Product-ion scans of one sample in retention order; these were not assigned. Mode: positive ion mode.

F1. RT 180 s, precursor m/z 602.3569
mz=91.0550 int=89
mz=95.0483 int=93
mz=107.0854 int=59
mz=109.0649 int=100
mz=111.0792 int=69
mz=119.0852 int=54
mz=121.1009 int=58
mz=123.0825 int=58
mz=125.0955 int=72
mz=133.0634 int=52
mz=133.1023 int=80
mz=149.0957 int=72
mz=157.1003 int=81
mz=159.1165 int=53

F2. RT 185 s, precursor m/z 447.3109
mz=313.1773 int=25
mz=393.2755 int=23
mz=395.2943 int=21
mz=411.2610 int=67
mz=411.2780 int=63
mz=412.2959 int=24
mz=413.2687 int=54
mz=413.3002 int=37
mz=429.2647 int=70
mz=429.2940 int=82
mz=430.2998 int=64
mz=431.2768 int=64
mz=431.3139 int=41
mz=447.3128 int=100

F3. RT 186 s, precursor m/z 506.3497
mz=265.1581 int=13
mz=283.1704 int=12
mz=293.1537 int=26
mz=311.1643 int=100
mz=312.1689 int=13
mz=329.1740 int=13
mz=453.3038 int=22
mz=453.3334 int=25
mz=471.3077 int=43
mz=471.3436 int=47
mz=488.3427 int=11
mz=489.3228 int=40
mz=489.3531 int=36
mz=506.3521 int=31

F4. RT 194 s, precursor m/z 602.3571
mz=91.0546 int=65
mz=95.0503 int=73
mz=105.0702 int=52
mz=107.0482 int=53
mz=107.0838 int=79
mz=119.0844 int=100
mz=123.0802 int=54
mz=145.0997 int=63
mz=149.0930 int=56
mz=151.1142 int=51
mz=159.1164 int=50
mz=161.0973 int=77
mz=191.1071 int=61
mz=602.3591 int=50

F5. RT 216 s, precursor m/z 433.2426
mz=107.0868 int=4
mz=119.0866 int=100
mz=120.0901 int=21
mz=129.0551 int=7
mz=135.0814 int=45
mz=136.0847 int=7
mz=147.0667 int=6
mz=281.1402 int=17
mz=282.1431 int=7
mz=415.2149 int=37
mz=415.2878 int=8
mz=415.3196 int=5
mz=416.2185 int=28
mz=417.2197 int=4

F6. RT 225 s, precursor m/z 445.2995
mz=109.1000 int=7
mz=177.0915 int=7
mz=207.1780 int=7
mz=393.2718 int=11
mz=399.2907 int=9
mz=409.2708 int=23
mz=410.2792 int=12
mz=411.2834 int=41
mz=427.2837 int=72
mz=428.2437 int=8
mz=428.2868 int=34
mz=429.2268 int=7
mz=429.2605 int=22
mz=429.2998 int=100

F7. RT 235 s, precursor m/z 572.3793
mz=81.0674 int=74
mz=93.0692 int=73
mz=107.0857 int=100
mz=125.0963 int=77
mz=135.0777 int=54
mz=137.0926 int=80
mz=143.0829 int=56
mz=145.1000 int=83
mz=157.0958 int=62
mz=159.1153 int=66
mz=175.1439 int=54
mz=179.0675 int=55
mz=187.1443 int=63
mz=572.3714 int=62

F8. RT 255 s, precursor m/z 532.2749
mz=265.1523 int=10
mz=293.1516 int=9
mz=309.1626 int=7
mz=325.1605 int=38
mz=327.1747 int=10
mz=337.1600 int=10
mz=354.1790 int=10
mz=355.1715 int=100
mz=356.1752 int=15
mz=469.2905 int=8
mz=479.2830 int=10
mz=497.2911 int=28
mz=515.2544 int=13
mz=515.2942 int=33

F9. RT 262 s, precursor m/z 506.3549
mz=311.1641 int=12
mz=435.3263 int=15
mz=453.3351 int=45
mz=454.3376 int=14
mz=470.3360 int=15
mz=471.3113 int=69
mz=471.3450 int=87
mz=472.3483 int=18
mz=487.3390 int=13
mz=488.3469 int=25
mz=489.3217 int=100
mz=490.3273 int=13
mz=490.3388 int=13
mz=506.3500 int=46

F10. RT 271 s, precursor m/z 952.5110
mz=85.0283 int=73
mz=91.0547 int=55
mz=97.0664 int=89
mz=105.0702 int=50
mz=107.0844 int=84
mz=109.1007 int=97
mz=121.0663 int=46
mz=121.1009 int=100
mz=131.0894 int=45
mz=133.1003 int=46
mz=145.1005 int=62
mz=199.1307 int=66
mz=227.1252 int=68
mz=229.1431 int=77

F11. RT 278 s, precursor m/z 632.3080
mz=105.0322 int=36
mz=235.1479 int=16
mz=249.1627 int=51
mz=253.1579 int=18
mz=267.1707 int=22
mz=277.1557 int=44
mz=285.1848 int=15
mz=295.1688 int=100
mz=313.1780 int=32
mz=355.1876 int=24
mz=417.2050 int=42
mz=435.2185 int=31
mz=459.2191 int=19
mz=537.2548 int=17

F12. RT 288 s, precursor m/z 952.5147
mz=91.0559 int=46
mz=95.0495 int=45
mz=95.0836 int=45
mz=107.0870 int=76
mz=119.0849 int=55
mz=121.1043 int=63
mz=129.0670 int=45
mz=145.1020 int=45
mz=151.0787 int=50
mz=227.1270 int=74
mz=229.1397 int=81
mz=273.1839 int=57
mz=471.3441 int=51
mz=952.5033 int=100

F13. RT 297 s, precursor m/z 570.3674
mz=81.0707 int=70
mz=93.0715 int=67
mz=95.0455 int=64
mz=105.0697 int=88
mz=107.0826 int=78
mz=109.0656 int=96
mz=109.1012 int=73
mz=119.0854 int=61
mz=125.0959 int=83
mz=145.1004 int=76
mz=147.1138 int=83
mz=149.0971 int=74
mz=183.1160 int=72
mz=570.3590 int=100

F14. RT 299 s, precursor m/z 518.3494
mz=233.1512 int=8
mz=437.2993 int=7
mz=441.2924 int=7
mz=455.3118 int=12
mz=465.2947 int=27
mz=466.3005 int=6
mz=482.2965 int=7
mz=483.3077 int=100
mz=484.3130 int=18
mz=500.3080 int=10
mz=500.3333 int=9
mz=501.3182 int=78
mz=502.3230 int=15
mz=518.3438 int=48

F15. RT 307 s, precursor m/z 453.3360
mz=123.1197 int=7
mz=189.1635 int=14
mz=201.1629 int=7
mz=219.1741 int=8
mz=399.2805 int=7
mz=417.2972 int=13
mz=419.2815 int=8
mz=419.3281 int=8
mz=435.3197 int=36
mz=436.3142 int=15
mz=436.3203 int=12
mz=437.2572 int=12
mz=437.3346 int=7
mz=453.3304 int=100

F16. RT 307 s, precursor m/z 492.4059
mz=165.1250 int=4
mz=249.1834 int=3
mz=403.3338 int=3
mz=421.3423 int=10
mz=439.3182 int=8
mz=439.3496 int=12
mz=456.3476 int=3
mz=457.2932 int=11
mz=457.3641 int=100
mz=458.3669 int=22
mz=474.3578 int=4
mz=475.3348 int=18
mz=476.3361 int=3
mz=492.3988 int=9

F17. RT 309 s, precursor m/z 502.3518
mz=109.1000 int=4
mz=205.1551 int=5
mz=233.1515 int=6
mz=439.3130 int=10
mz=449.3013 int=21
mz=450.3064 int=4
mz=466.3009 int=5
mz=467.3130 int=57
mz=468.3117 int=15
mz=469.3219 int=5
mz=483.3050 int=14
mz=484.3113 int=20
mz=485.3201 int=100
mz=486.3272 int=18

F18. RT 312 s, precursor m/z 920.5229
mz=93.0687 int=39
mz=95.0855 int=32
mz=119.0841 int=47
mz=121.1002 int=35
mz=131.0840 int=45
mz=133.1005 int=40
mz=145.0998 int=41
mz=147.1158 int=31
mz=159.1167 int=33
mz=227.1255 int=44
mz=229.1426 int=57
mz=241.1405 int=60
mz=273.1810 int=68
mz=920.5099 int=100

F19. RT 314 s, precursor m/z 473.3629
mz=109.1002 int=5
mz=121.0998 int=13
mz=147.1154 int=5
mz=149.1308 int=6
mz=421.3018 int=6
mz=437.3338 int=14
mz=438.3009 int=6
mz=439.3187 int=15
mz=454.3336 int=6
mz=455.3457 int=50
mz=456.3166 int=11
mz=456.3475 int=9
mz=457.3232 int=18
mz=473.3575 int=100

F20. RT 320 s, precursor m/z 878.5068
mz=285.1844 int=2
mz=295.1672 int=10
mz=313.1778 int=100
mz=314.1791 int=11
mz=331.1886 int=8
mz=431.2403 int=28
mz=431.3151 int=3
mz=432.2480 int=4

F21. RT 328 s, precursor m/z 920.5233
mz=93.0700 int=63
mz=105.0688 int=69
mz=107.0850 int=56
mz=121.1025 int=67
mz=131.0858 int=57
mz=137.0961 int=57
mz=227.1276 int=71
mz=229.1444 int=61
mz=241.1431 int=90
mz=257.1877 int=73
mz=267.1607 int=58
mz=269.1694 int=50
mz=273.1812 int=100
mz=920.5206 int=92

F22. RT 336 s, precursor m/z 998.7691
mz=165.1287 int=3
mz=457.3680 int=100
mz=458.3717 int=21
mz=508.3976 int=23
mz=509.4012 int=5

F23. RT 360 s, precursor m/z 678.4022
mz=95.0862 int=3
mz=137.1320 int=13
mz=149.1321 int=4
mz=151.1480 int=4
mz=181.0486 int=5
mz=231.0999 int=5
mz=249.1100 int=10
mz=285.1838 int=5
mz=295.1681 int=6
mz=313.1783 int=22
mz=331.1893 int=100
mz=332.1931 int=11
mz=348.2159 int=22
mz=349.2049 int=6

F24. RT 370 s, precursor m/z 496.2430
mz=105.0330 int=100
mz=171.1158 int=14
mz=201.1268 int=15
mz=213.1268 int=16
mz=215.1430 int=17
mz=257.1884 int=16
mz=267.1736 int=33
mz=268.1779 int=18
mz=285.1846 int=34
mz=295.1681 int=27
mz=296.1739 int=14
mz=313.1785 int=42
mz=314.1833 int=23
mz=496.2393 int=50

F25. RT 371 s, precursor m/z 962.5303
mz=83.0500 int=6
mz=249.1632 int=7
mz=267.1734 int=16
mz=277.1573 int=6
mz=285.1808 int=6
mz=295.1685 int=68
mz=296.1723 int=8
mz=313.1785 int=100
mz=314.1830 int=12
mz=355.1906 int=15
mz=395.2196 int=28
mz=455.2412 int=13
mz=473.2528 int=15
mz=490.2784 int=10

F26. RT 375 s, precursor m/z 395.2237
mz=83.0491 int=18
mz=107.0848 int=3
mz=249.1630 int=4
mz=267.1714 int=6
mz=277.1577 int=5
mz=295.1673 int=100
mz=295.2127 int=9
mz=296.1704 int=12
mz=341.2405 int=3
mz=361.2754 int=3
mz=377.2236 int=4
mz=377.2914 int=6
mz=379.2992 int=11
mz=395.2268 int=15

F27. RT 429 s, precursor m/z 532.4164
mz=191.1809 int=3
mz=193.1584 int=2
mz=205.1580 int=2
mz=205.1943 int=6
mz=217.1940 int=5
mz=219.1743 int=8
mz=245.1900 int=3
mz=327.2672 int=17
mz=339.2672 int=5
mz=423.3620 int=100
mz=424.3668 int=19
mz=497.3313 int=3
mz=515.3331 int=4
mz=532.4135 int=3

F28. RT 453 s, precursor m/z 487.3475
mz=109.1010 int=6
mz=219.1748 int=10
mz=233.1512 int=9
mz=427.3212 int=6
mz=433.3086 int=9
mz=435.3257 int=16
mz=441.3363 int=5
mz=451.3207 int=37
mz=452.3231 int=19
mz=453.3348 int=56
mz=469.3307 int=100
mz=470.3344 int=55
mz=471.3447 int=65
mz=487.3467 int=92

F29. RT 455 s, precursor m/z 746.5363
mz=191.1779 int=16
mz=229.1448 int=4
mz=286.2169 int=4
mz=315.1954 int=95
mz=316.1960 int=12
mz=332.2207 int=17
mz=397.3094 int=48
mz=398.3153 int=5
mz=415.3194 int=100
mz=415.3757 int=6
mz=416.3234 int=8
mz=427.2822 int=4
mz=432.3460 int=42
mz=433.3517 int=12

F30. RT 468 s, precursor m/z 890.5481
mz=93.0704 int=64
mz=95.0866 int=61
mz=107.0867 int=55
mz=109.1002 int=67
mz=119.0865 int=50
mz=121.1001 int=45
mz=173.1316 int=63
mz=227.1285 int=53
mz=229.1412 int=97
mz=241.1453 int=78
mz=261.2225 int=93
mz=273.1820 int=48
mz=335.2558 int=80
mz=890.5536 int=100

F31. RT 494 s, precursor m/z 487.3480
mz=95.0857 int=6
mz=205.1578 int=7
mz=233.1530 int=10
mz=423.3256 int=9
mz=425.3408 int=15
mz=433.3114 int=5
mz=435.3240 int=17
mz=451.3190 int=27
mz=452.3242 int=16
mz=453.3354 int=50
mz=469.3306 int=100
mz=470.3324 int=59
mz=471.3442 int=58
mz=487.3427 int=60

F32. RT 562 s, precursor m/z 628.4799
mz=83.0502 int=3
mz=109.0997 int=3
mz=159.1146 int=4
mz=177.1266 int=3
mz=227.1025 int=3
mz=270.3154 int=3
mz=293.1532 int=11
mz=311.1644 int=14
mz=393.2069 int=5
mz=395.3665 int=44
mz=396.3718 int=6
mz=413.3772 int=100
mz=414.3780 int=20
mz=431.3860 int=13

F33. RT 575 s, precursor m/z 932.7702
mz=187.1472 int=3
mz=405.3521 int=5
mz=423.3624 int=13
mz=439.3560 int=3
mz=441.3733 int=9
mz=442.3771 int=3
mz=457.3680 int=44
mz=458.3705 int=30
mz=459.3831 int=100
mz=460.3859 int=20
mz=474.3923 int=5
mz=475.3932 int=3
mz=476.4084 int=15
mz=477.4129 int=3

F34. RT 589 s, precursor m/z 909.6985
mz=123.1203 int=3
mz=199.1322 int=3
mz=227.1631 int=3
mz=229.1908 int=3
mz=325.2898 int=27
mz=326.2901 int=4
mz=437.2942 int=2
mz=437.3405 int=36
mz=438.3443 int=9
mz=453.3327 int=10
mz=455.3531 int=100
mz=455.4006 int=9
mz=456.3530 int=18
mz=457.3324 int=3

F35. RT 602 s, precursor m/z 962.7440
mz=95.0853 int=5
mz=245.2257 int=7
mz=325.2879 int=56
mz=326.2891 int=8
mz=397.3063 int=3
mz=437.3423 int=5
mz=455.3511 int=100
mz=456.3549 int=22
mz=471.3486 int=4
mz=473.3610 int=18
mz=474.3650 int=4
mz=490.3881 int=21
mz=491.3158 int=3
mz=491.3914 int=6

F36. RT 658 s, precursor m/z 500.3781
mz=189.1636 int=8
mz=191.1792 int=28
mz=215.1423 int=8
mz=233.1543 int=10
mz=405.3125 int=25
mz=423.3267 int=76
mz=424.3286 int=15
mz=439.3585 int=6
mz=441.3744 int=13
mz=465.3750 int=17
mz=466.3751 int=6
mz=483.3463 int=100
mz=484.3505 int=19
mz=500.3787 int=36

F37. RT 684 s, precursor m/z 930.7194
mz=191.1801 int=22
mz=209.1531 int=6
mz=399.3253 int=78
mz=400.3280 int=14
mz=437.3405 int=29
mz=438.3445 int=7
mz=441.3701 int=6
mz=455.3520 int=100
mz=456.3554 int=23
mz=459.3478 int=23
mz=472.3773 int=23
mz=473.3800 int=5
mz=476.3724 int=33
mz=477.3738 int=5

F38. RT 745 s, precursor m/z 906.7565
mz=409.3456 int=2
mz=427.3577 int=3
mz=445.3672 int=15
mz=446.3716 int=3
mz=453.3378 int=5
mz=454.3383 int=2
mz=462.3951 int=100
mz=463.3958 int=23

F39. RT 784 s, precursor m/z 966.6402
mz=229.1456 int=11
mz=261.2218 int=43
mz=313.2738 int=100
mz=314.2762 int=14
mz=335.2585 int=40
mz=351.2514 int=12
mz=373.1855 int=11
mz=441.3712 int=29
mz=467.3724 int=39
mz=507.4034 int=27
mz=508.4077 int=7
mz=573.4891 int=11
mz=591.4974 int=55
mz=592.5018 int=11

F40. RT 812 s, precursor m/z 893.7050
mz=95.0856 int=2
mz=205.1964 int=10
mz=397.3469 int=7
mz=421.3495 int=2
mz=437.3418 int=66
mz=438.3454 int=16
mz=439.3567 int=11
mz=455.3484 int=3
mz=456.3533 int=2
mz=457.3688 int=100
mz=458.3706 int=19

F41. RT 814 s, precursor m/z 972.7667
mz=205.1941 int=4
mz=421.3468 int=49
mz=422.3477 int=6
mz=437.3456 int=3
mz=439.3594 int=28
mz=440.3608 int=8
mz=457.3682 int=36
mz=458.3748 int=10
mz=474.3920 int=3
mz=481.3673 int=25
mz=482.3726 int=5
mz=498.3586 int=3
mz=499.3794 int=100
mz=500.3853 int=14

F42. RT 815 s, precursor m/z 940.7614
mz=145.0506 int=5
mz=162.0744 int=4
mz=323.3308 int=100
mz=324.3359 int=16
mz=439.3600 int=3
mz=457.3668 int=10
mz=481.3694 int=2
mz=484.4014 int=7

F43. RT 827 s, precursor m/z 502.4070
mz=109.1012 int=7
mz=155.1068 int=4
mz=173.1165 int=5
mz=191.1796 int=5
mz=229.1437 int=100
mz=230.1483 int=8
mz=313.2746 int=75
mz=314.2777 int=7
mz=425.3410 int=12
mz=439.3566 int=16
mz=453.3353 int=7
mz=467.3707 int=74
mz=468.3755 int=14
mz=485.3630 int=23

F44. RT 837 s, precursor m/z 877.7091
mz=109.1012 int=6
mz=177.1642 int=26
mz=189.1640 int=12
mz=191.1795 int=5
mz=195.1741 int=9
mz=203.1790 int=5
mz=215.1806 int=4
mz=233.1895 int=4
mz=311.2365 int=4
mz=403.3353 int=5
mz=421.3466 int=73
mz=422.3510 int=13
mz=439.3585 int=100
mz=440.3612 int=18

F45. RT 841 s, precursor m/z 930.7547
mz=191.1840 int=3
mz=205.1964 int=5
mz=207.1733 int=5
mz=217.1927 int=3
mz=369.3509 int=2
mz=423.3626 int=100
mz=424.3673 int=21
mz=439.3589 int=14
mz=440.3593 int=3
mz=443.3519 int=4
mz=455.3520 int=2
mz=457.3696 int=26
mz=458.3709 int=5
mz=474.3935 int=7

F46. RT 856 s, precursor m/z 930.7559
mz=205.1941 int=6
mz=327.2671 int=4
mz=421.3506 int=4
mz=423.3624 int=82
mz=424.3650 int=16
mz=439.3569 int=9
mz=455.3544 int=4
mz=457.3685 int=100
mz=458.3710 int=22
mz=472.3790 int=9
mz=474.3941 int=32
mz=475.3980 int=8
mz=476.4113 int=25
mz=477.4151 int=5

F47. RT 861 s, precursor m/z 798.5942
mz=71.0861 int=2
mz=113.1332 int=18
mz=149.0257 int=100
mz=150.0271 int=5
mz=167.0354 int=38
mz=261.1495 int=12
mz=279.1605 int=34
mz=280.1625 int=3
mz=391.2879 int=95
mz=392.2890 int=19

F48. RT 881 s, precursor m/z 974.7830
mz=109.1012 int=5
mz=123.1156 int=5
mz=191.1792 int=5
mz=205.1955 int=21
mz=219.2106 int=6
mz=245.2285 int=5
mz=411.3626 int=10
mz=423.3626 int=15
mz=441.3737 int=5
mz=472.3780 int=9
mz=483.3831 int=75
mz=484.3871 int=19
mz=518.4207 int=100
mz=519.4236 int=25

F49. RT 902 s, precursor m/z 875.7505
mz=173.1326 int=2
mz=383.3691 int=2
mz=393.3507 int=20
mz=394.3538 int=2
mz=411.3629 int=100
mz=412.3637 int=14
mz=429.3733 int=17
mz=430.3760 int=3
mz=447.3845 int=13

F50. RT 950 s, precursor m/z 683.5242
mz=244.1361 int=4
mz=262.1430 int=6
mz=290.1381 int=7
mz=308.1492 int=100
mz=309.1539 int=11
mz=326.1621 int=5
mz=364.2114 int=19
mz=382.2257 int=22
mz=407.3691 int=3
mz=423.3622 int=5
mz=441.3736 int=6
mz=442.3757 int=4
mz=494.3476 int=21
mz=606.4744 int=4

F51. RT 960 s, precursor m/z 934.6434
mz=219.1747 int=23
mz=415.1758 int=45
mz=471.2389 int=58
mz=527.3024 int=100
mz=581.2404 int=41
mz=637.3013 int=61
mz=675.3543 int=19
mz=693.3666 int=76
mz=694.3711 int=21
mz=731.4194 int=24
mz=749.4272 int=100
mz=750.4320 int=28
mz=805.4913 int=23
mz=934.6395 int=58

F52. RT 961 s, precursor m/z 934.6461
mz=415.1759 int=13
mz=471.2396 int=22
mz=527.3018 int=38
mz=528.3052 int=9
mz=581.2413 int=15
mz=583.3653 int=10
mz=637.3034 int=28
mz=693.3669 int=46
mz=694.3696 int=12
mz=731.4194 int=13
mz=749.4312 int=100
mz=750.4323 int=22
mz=805.4919 int=17
mz=934.6437 int=67

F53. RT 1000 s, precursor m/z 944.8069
mz=95.0854 int=4
mz=109.1022 int=4
mz=137.1329 int=4
mz=191.1786 int=6
mz=205.1948 int=19
mz=219.2102 int=20
mz=367.3364 int=4
mz=425.3783 int=28
mz=426.3810 int=6
mz=443.3882 int=100
mz=444.3925 int=16
mz=460.4152 int=19
mz=461.4178 int=3
mz=502.4236 int=5

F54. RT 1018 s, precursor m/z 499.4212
mz=95.0842 int=6
mz=191.1787 int=6
mz=205.1945 int=11
mz=219.2155 int=6
mz=277.1812 int=8
mz=405.3489 int=39
mz=421.3456 int=6
mz=423.3639 int=66
mz=439.3566 int=80
mz=440.3612 int=22
mz=465.3721 int=94
mz=465.4342 int=8
mz=483.3855 int=23
mz=499.4157 int=100

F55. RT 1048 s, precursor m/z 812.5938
mz=227.1314 int=20
mz=320.1499 int=20
mz=337.2031 int=21
mz=338.1631 int=25
mz=409.3795 int=29
mz=426.2471 int=44
mz=468.2890 int=24
mz=510.3113 int=47
mz=538.3762 int=58
mz=598.3886 int=31
mz=640.4472 int=65
mz=752.5764 int=100
mz=753.5666 int=22
mz=812.5928 int=76

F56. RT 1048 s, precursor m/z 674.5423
mz=85.0635 int=22
mz=107.0872 int=8
mz=161.1319 int=6
mz=167.1067 int=100
mz=181.1263 int=7
mz=199.1330 int=60
mz=199.1674 int=8
mz=241.1426 int=9
mz=245.2229 int=6
mz=263.2345 int=6
mz=313.2753 int=43
mz=337.2715 int=14
mz=467.3766 int=12
mz=575.5009 int=8

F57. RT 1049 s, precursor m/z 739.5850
mz=234.1479 int=6
mz=262.1379 int=2
mz=290.1398 int=4
mz=306.1332 int=9
mz=307.1375 int=4
mz=308.1491 int=100
mz=309.1530 int=10
mz=420.2762 int=9
mz=423.3618 int=3
mz=438.2880 int=3
mz=550.4103 int=21
mz=551.4125 int=6

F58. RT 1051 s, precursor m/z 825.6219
mz=288.1589 int=3
mz=306.1708 int=4
mz=334.1651 int=39
mz=335.1691 int=5
mz=352.1761 int=100
mz=353.1782 int=11
mz=370.1859 int=2
mz=464.3009 int=30
mz=465.3058 int=6
mz=524.3189 int=5
mz=576.4266 int=8
mz=636.4472 int=10
mz=748.5775 int=5
mz=825.6208 int=9

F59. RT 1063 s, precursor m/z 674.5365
mz=85.0646 int=23
mz=95.0874 int=3
mz=123.0851 int=3
mz=149.0949 int=4
mz=167.1066 int=100
mz=168.1112 int=7
mz=185.1186 int=4
mz=191.1788 int=3
mz=199.1330 int=77
mz=200.1362 int=3
mz=325.2873 int=5
mz=343.2993 int=4
mz=410.3886 int=3
mz=441.3760 int=5

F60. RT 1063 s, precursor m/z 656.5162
mz=179.0698 int=8
mz=191.1795 int=4
mz=197.0799 int=7
mz=203.1801 int=4
mz=207.0639 int=3
mz=213.1124 int=4
mz=225.0751 int=100
mz=226.0796 int=7
mz=267.0859 int=3
mz=337.2015 int=5
mz=355.2153 int=4
mz=407.3657 int=5
mz=409.3815 int=12
mz=467.3375 int=21

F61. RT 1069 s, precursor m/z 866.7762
mz=163.1479 int=5
mz=177.1634 int=4
mz=205.1949 int=3
mz=231.2114 int=4
mz=245.2275 int=6
mz=299.2753 int=4
mz=407.3663 int=18
mz=408.3715 int=3
mz=425.3785 int=100
mz=426.3808 int=20
mz=442.4043 int=16
mz=443.4063 int=3

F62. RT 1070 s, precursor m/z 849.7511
mz=109.1013 int=3
mz=163.1483 int=8
mz=177.1643 int=9
mz=203.1801 int=5
mz=205.1956 int=6
mz=217.1957 int=4
mz=219.2102 int=3
mz=231.2109 int=8
mz=245.2266 int=8
mz=299.2734 int=10
mz=407.3681 int=28
mz=408.3713 int=6
mz=425.3799 int=100
mz=426.3820 int=17

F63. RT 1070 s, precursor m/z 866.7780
mz=163.1483 int=4
mz=177.1641 int=3
mz=231.2106 int=3
mz=245.2263 int=8
mz=299.2745 int=3
mz=407.3670 int=16
mz=408.3710 int=3
mz=425.3790 int=100
mz=426.3820 int=18
mz=442.4052 int=18
mz=443.4077 int=3

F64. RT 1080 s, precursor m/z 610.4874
mz=187.0966 int=16
mz=203.1786 int=7
mz=255.2094 int=9
mz=279.2301 int=7
mz=313.2733 int=13
mz=314.2750 int=7
mz=325.2880 int=9
mz=353.2691 int=9
mz=407.3659 int=100
mz=408.3706 int=20
mz=409.3794 int=6
mz=441.3760 int=15
mz=591.4984 int=9
mz=592.4991 int=10

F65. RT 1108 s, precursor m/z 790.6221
mz=107.0846 int=3
mz=135.1165 int=5
mz=157.1005 int=3
mz=159.1167 int=5
mz=185.1346 int=4
mz=203.1781 int=3
mz=275.2747 int=5
mz=299.2766 int=4
mz=317.2820 int=20
mz=393.3519 int=15
mz=395.3670 int=63
mz=396.3708 int=13
mz=411.3622 int=100
mz=412.3633 int=15

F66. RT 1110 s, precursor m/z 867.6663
mz=316.1561 int=8
mz=362.1581 int=53
mz=363.1635 int=10
mz=380.1699 int=92
mz=407.3658 int=11
mz=425.3766 int=78
mz=426.3794 int=29
mz=436.2329 int=100
mz=437.2351 int=11
mz=492.2986 int=19
mz=548.3589 int=18
mz=566.3667 int=9
mz=678.4946 int=25
mz=790.6201 int=9

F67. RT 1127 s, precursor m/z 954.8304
mz=95.0854 int=4
mz=109.1016 int=4
mz=137.1327 int=6
mz=149.1323 int=4
mz=163.1481 int=3
mz=191.1788 int=17
mz=205.1947 int=5
mz=219.2107 int=18
mz=259.2412 int=5
mz=409.3832 int=100
mz=410.3848 int=20
mz=469.4042 int=31
mz=470.4067 int=6
mz=486.4280 int=11

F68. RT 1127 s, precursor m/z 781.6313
mz=169.0497 int=9
mz=244.1315 int=7
mz=246.1489 int=11
mz=290.1384 int=10
mz=318.1310 int=6
mz=336.1438 int=100
mz=337.1454 int=9
mz=354.1564 int=9
mz=392.2065 int=44
mz=410.2161 int=30
mz=466.2804 int=8
mz=522.3430 int=30
mz=578.4047 int=9
mz=634.4703 int=8

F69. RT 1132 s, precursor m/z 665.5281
mz=95.0839 int=31
mz=111.0817 int=24
mz=145.1020 int=25
mz=179.1045 int=21
mz=191.1786 int=20
mz=203.1759 int=26
mz=205.0887 int=29
mz=223.0946 int=30
mz=241.1047 int=37
mz=409.3745 int=52
mz=410.3803 int=20
mz=423.3605 int=33
mz=425.3773 int=20
mz=665.5245 int=100

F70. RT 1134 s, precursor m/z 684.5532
mz=88.0750 int=10
mz=149.0572 int=5
mz=153.0900 int=6
mz=173.1294 int=6
mz=191.1427 int=7
mz=209.1531 int=100
mz=210.1553 int=8
mz=239.0545 int=43
mz=241.1444 int=6
mz=295.1181 int=9
mz=313.1298 int=5
mz=407.3647 int=11
mz=409.3785 int=5
mz=537.3754 int=5

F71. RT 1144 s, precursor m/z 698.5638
mz=88.0768 int=7
mz=181.0519 int=19
mz=209.0790 int=11
mz=209.1583 int=9
mz=235.0580 int=10
mz=253.0717 int=100
mz=254.0730 int=12
mz=255.1571 int=16
mz=271.0786 int=17
mz=273.1729 int=15
mz=309.1319 int=27
mz=327.1430 int=38
mz=409.3877 int=11
mz=439.2662 int=21

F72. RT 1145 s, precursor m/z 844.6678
mz=95.0849 int=5
mz=123.1178 int=6
mz=137.1325 int=6
mz=177.1628 int=5
mz=203.1772 int=4
mz=279.2327 int=17
mz=297.2433 int=9
mz=367.2509 int=8
mz=383.2462 int=12
mz=401.2520 int=100
mz=402.2568 int=9
mz=409.3823 int=43
mz=410.3862 int=5
mz=809.6261 int=6

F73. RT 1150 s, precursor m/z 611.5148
mz=109.1002 int=15
mz=169.0905 int=16
mz=187.1062 int=11
mz=189.1636 int=20
mz=191.1809 int=21
mz=203.1784 int=13
mz=217.1942 int=13
mz=239.0930 int=14
mz=355.0677 int=38
mz=356.0680 int=35
mz=357.0723 int=18
mz=407.4243 int=11
mz=409.3817 int=100
mz=410.3772 int=10

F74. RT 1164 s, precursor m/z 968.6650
mz=203.1805 int=6
mz=205.1947 int=6
mz=217.1940 int=6
mz=219.1745 int=5
mz=231.1729 int=2
mz=275.1343 int=3
mz=293.1547 int=8
mz=311.1643 int=22
mz=329.1696 int=3
mz=393.2104 int=3
mz=411.2185 int=6
mz=423.3617 int=100
mz=424.3656 int=16
mz=511.2683 int=7

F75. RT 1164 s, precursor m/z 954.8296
mz=149.1390 int=4
mz=177.1641 int=12
mz=179.1782 int=3
mz=191.1804 int=18
mz=205.1992 int=7
mz=217.1959 int=4
mz=219.2100 int=17
mz=231.2121 int=4
mz=259.2397 int=3
mz=409.3835 int=100
mz=410.3855 int=15
mz=469.4030 int=42
mz=470.4074 int=4
mz=486.4310 int=12

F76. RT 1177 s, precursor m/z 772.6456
mz=109.1016 int=7
mz=123.1198 int=5
mz=161.1310 int=6
mz=191.1796 int=14
mz=201.1638 int=7
mz=203.1806 int=8
mz=205.1962 int=5
mz=325.2892 int=16
mz=365.3125 int=5
mz=407.3609 int=21
mz=409.3766 int=5
mz=441.3718 int=100
mz=441.4491 int=5
mz=442.3758 int=20

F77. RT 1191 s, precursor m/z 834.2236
mz=149.0454 int=18
mz=167.0555 int=61
mz=221.0836 int=32
mz=225.0434 int=25
mz=239.0932 int=100
mz=355.0713 int=20
mz=355.0809 int=24
mz=549.0205 int=28
mz=623.0422 int=51
mz=711.1090 int=60
mz=712.1151 int=21
mz=727.1473 int=38
mz=799.1983 int=22
mz=817.2047 int=22

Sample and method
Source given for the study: eudicotyledons
Mass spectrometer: Maxis II q-TOF
Preparation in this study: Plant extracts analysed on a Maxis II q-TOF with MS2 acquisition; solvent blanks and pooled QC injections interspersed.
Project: Various plant parts
